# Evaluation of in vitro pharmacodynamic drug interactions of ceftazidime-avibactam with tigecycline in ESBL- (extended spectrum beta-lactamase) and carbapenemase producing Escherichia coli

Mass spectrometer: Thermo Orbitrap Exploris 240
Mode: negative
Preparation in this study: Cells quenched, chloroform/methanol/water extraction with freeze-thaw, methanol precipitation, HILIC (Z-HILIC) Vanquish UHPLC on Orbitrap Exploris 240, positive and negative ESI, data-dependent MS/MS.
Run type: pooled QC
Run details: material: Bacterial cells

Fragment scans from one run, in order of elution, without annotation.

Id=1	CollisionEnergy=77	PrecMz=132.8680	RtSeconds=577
132.842 = 0.7
132.868 = 100.0
132.910 = 0.5

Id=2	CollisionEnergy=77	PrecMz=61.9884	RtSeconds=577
45.994 = 7.8
61.988 = 100.0

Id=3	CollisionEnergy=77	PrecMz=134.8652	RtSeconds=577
134.830 = 0.5
134.838 = 0.7
134.866 = 100.0

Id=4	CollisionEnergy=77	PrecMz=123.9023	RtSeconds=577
94.030 = 1.5
123.902 = 100.0

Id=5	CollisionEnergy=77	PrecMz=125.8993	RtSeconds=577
42.942 = 1.1
51.064 = 1.4
125.900 = 100.0

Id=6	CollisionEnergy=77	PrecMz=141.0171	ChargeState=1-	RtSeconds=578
59.014 = 100.0

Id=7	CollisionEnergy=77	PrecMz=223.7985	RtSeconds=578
123.902 = 100.0
125.900 = 90.2
223.798 = 20.0

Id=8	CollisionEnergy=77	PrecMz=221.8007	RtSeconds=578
123.902 = 100.0
221.801 = 14.1

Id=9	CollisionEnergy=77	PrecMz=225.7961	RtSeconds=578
123.902 = 24.9
125.900 = 100.0
127.898 = 23.7
225.797 = 16.4

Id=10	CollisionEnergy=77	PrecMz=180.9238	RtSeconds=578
41.015 = 15.4
59.014 = 3.4
83.025 = 100.0
92.977 = 3.0
112.923 = 11.5
180.924 = 22.3

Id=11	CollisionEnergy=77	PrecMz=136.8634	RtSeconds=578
43.891 = 1.1
91.806 = 1.3
136.863 = 100.0

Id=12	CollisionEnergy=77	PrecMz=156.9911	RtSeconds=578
41.190 = 4.2
49.735 = 5.1
59.014 = 100.0
63.891 = 4.3
74.623 = 4.4
112.923 = 32.1
116.485 = 5.0

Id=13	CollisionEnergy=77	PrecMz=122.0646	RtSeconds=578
61.988 = 36.7
76.032 = 100.0
94.030 = 9.5
122.065 = 15.1

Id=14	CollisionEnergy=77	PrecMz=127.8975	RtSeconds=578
44.998 = 11.2
46.008 = 6.4
59.014 = 7.8
60.017 = 8.4
77.024 = 6.1
127.898 = 100.0

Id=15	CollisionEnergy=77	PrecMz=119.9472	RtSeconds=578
49.028 = 4.9
61.988 = 100.0
75.893 = 5.3
113.011 = 5.3

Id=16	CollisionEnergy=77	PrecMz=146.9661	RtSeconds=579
45.994 = 3.5
61.988 = 100.0

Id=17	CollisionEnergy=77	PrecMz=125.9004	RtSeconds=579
40.779 = 1.3
41.466 = 1.3
42.082 = 1.3
48.182 = 1.4
49.101 = 1.4
59.247 = 1.4
61.562 = 1.4
78.822 = 1.4
103.876 = 1.4
125.900 = 100.0

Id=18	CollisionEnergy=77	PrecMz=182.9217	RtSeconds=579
68.002 = 4.5
83.025 = 100.0
114.921 = 11.3
182.921 = 22.2

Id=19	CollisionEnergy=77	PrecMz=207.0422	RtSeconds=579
61.015 = 7.6
61.989 = 100.0
88.955 = 7.4

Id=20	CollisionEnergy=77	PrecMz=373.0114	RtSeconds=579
59.014 = 100.0
127.001 = 85.4
155.070 = 39.3
177.188 = 35.2
210.871 = 36.7
316.182 = 37.1

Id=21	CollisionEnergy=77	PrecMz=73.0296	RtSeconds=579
60.669 = 8.0
73.030 = 100.0

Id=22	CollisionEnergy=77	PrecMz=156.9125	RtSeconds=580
53.002 = 4.5
59.014 = 100.0
112.923 = 30.1

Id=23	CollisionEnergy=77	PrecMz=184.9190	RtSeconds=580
68.892 = 18.9
74.014 = 18.1
83.025 = 100.0
159.128 = 19.6
184.918 = 17.0

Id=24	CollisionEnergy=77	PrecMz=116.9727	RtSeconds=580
62.954 = 48.7
78.057 = 47.7
99.926 = 100.0

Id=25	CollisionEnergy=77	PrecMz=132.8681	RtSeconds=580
132.842 = 1.0
132.868 = 100.0

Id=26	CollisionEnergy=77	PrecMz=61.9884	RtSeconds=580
45.994 = 8.2
61.988 = 100.0

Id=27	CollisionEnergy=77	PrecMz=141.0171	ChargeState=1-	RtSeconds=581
59.014 = 100.0

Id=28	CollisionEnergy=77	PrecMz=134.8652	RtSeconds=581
134.866 = 100.0

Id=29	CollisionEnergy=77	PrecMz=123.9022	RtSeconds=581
74.099 = 0.9
123.902 = 100.0

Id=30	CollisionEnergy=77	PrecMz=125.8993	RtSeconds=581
46.755 = 1.2
75.022 = 1.1
97.318 = 1.6
125.900 = 100.0

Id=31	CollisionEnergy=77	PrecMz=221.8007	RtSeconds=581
123.902 = 100.0
221.801 = 11.5

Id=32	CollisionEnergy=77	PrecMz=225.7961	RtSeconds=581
123.902 = 22.7
125.900 = 100.0
127.898 = 23.6
225.796 = 16.5

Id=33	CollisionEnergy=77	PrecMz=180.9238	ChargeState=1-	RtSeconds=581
41.015 = 9.6
68.002 = 4.6
83.025 = 100.0
112.922 = 10.1
180.924 = 19.6

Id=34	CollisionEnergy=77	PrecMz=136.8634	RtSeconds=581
86.005 = 0.9
112.929 = 1.0
120.869 = 1.0
136.863 = 100.0

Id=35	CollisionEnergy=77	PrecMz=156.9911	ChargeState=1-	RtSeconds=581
59.014 = 100.0
60.902 = 5.0
112.923 = 37.2

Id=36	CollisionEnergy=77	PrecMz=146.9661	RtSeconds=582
45.994 = 3.3
61.988 = 100.0

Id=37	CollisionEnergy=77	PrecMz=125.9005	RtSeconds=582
47.908 = 1.3
47.982 = 1.3
50.957 = 1.3
125.900 = 100.0

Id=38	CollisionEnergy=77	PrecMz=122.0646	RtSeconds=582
61.988 = 33.8
67.882 = 7.3
76.032 = 100.0
94.030 = 13.6
118.088 = 5.9
122.065 = 24.2

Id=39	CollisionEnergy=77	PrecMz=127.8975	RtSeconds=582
44.998 = 13.3
60.018 = 7.4
96.928 = 6.2
127.897 = 100.0

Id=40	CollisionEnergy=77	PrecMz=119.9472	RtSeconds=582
61.988 = 100.0
74.077 = 4.8

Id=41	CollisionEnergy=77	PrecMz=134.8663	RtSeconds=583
134.866 = 100.0

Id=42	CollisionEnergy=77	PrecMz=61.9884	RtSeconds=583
45.994 = 5.6
61.988 = 100.0

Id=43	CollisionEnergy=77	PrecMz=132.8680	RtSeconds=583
132.833 = 0.7
132.842 = 0.7
132.868 = 100.0

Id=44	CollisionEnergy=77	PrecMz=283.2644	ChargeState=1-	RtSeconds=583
93.995 = 16.6
126.045 = 19.0
251.019 = 17.7
283.266 = 100.0

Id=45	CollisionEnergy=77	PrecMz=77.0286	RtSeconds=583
44.006 = 4.9
77.029 = 100.0

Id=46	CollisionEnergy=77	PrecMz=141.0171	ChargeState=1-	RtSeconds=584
59.014 = 100.0

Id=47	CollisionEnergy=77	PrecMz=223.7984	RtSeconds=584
123.902 = 100.0
125.900 = 92.1
223.798 = 25.4

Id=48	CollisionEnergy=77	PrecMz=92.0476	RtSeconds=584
59.070 = 9.9
65.015 = 14.9
77.058 = 9.4
92.048 = 100.0

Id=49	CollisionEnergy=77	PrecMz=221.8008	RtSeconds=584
123.902 = 100.0
221.801 = 13.1

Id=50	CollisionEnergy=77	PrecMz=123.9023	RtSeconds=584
94.030 = 1.3
123.902 = 100.0

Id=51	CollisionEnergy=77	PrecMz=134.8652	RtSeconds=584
134.866 = 100.0
134.892 = 0.8

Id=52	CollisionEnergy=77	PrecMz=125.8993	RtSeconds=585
44.715 = 1.3
125.900 = 100.0

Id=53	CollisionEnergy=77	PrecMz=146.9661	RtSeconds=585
45.994 = 3.6
61.988 = 100.0

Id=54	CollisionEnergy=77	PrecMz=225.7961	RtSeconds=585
123.902 = 24.6
125.900 = 100.0
127.898 = 26.6
225.796 = 18.2

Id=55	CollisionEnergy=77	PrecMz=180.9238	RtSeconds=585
41.015 = 9.0
59.014 = 3.3
83.025 = 100.0
92.978 = 3.1
112.923 = 13.2
180.923 = 21.0

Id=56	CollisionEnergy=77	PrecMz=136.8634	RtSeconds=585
45.640 = 1.3
63.474 = 1.1
75.368 = 1.3
104.833 = 1.3
130.729 = 1.1
136.863 = 100.0

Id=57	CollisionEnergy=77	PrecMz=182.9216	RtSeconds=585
83.025 = 100.0
85.865 = 3.7
114.921 = 10.1
182.922 = 18.6

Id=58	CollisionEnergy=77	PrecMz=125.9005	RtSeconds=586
55.453 = 1.3
83.523 = 1.3
86.608 = 1.2
125.900 = 100.0

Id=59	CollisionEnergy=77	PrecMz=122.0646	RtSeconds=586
61.988 = 43.8
76.032 = 100.0
94.030 = 7.7
122.065 = 30.2

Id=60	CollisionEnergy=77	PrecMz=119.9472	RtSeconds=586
46.046 = 4.9
61.988 = 100.0
116.996 = 5.1
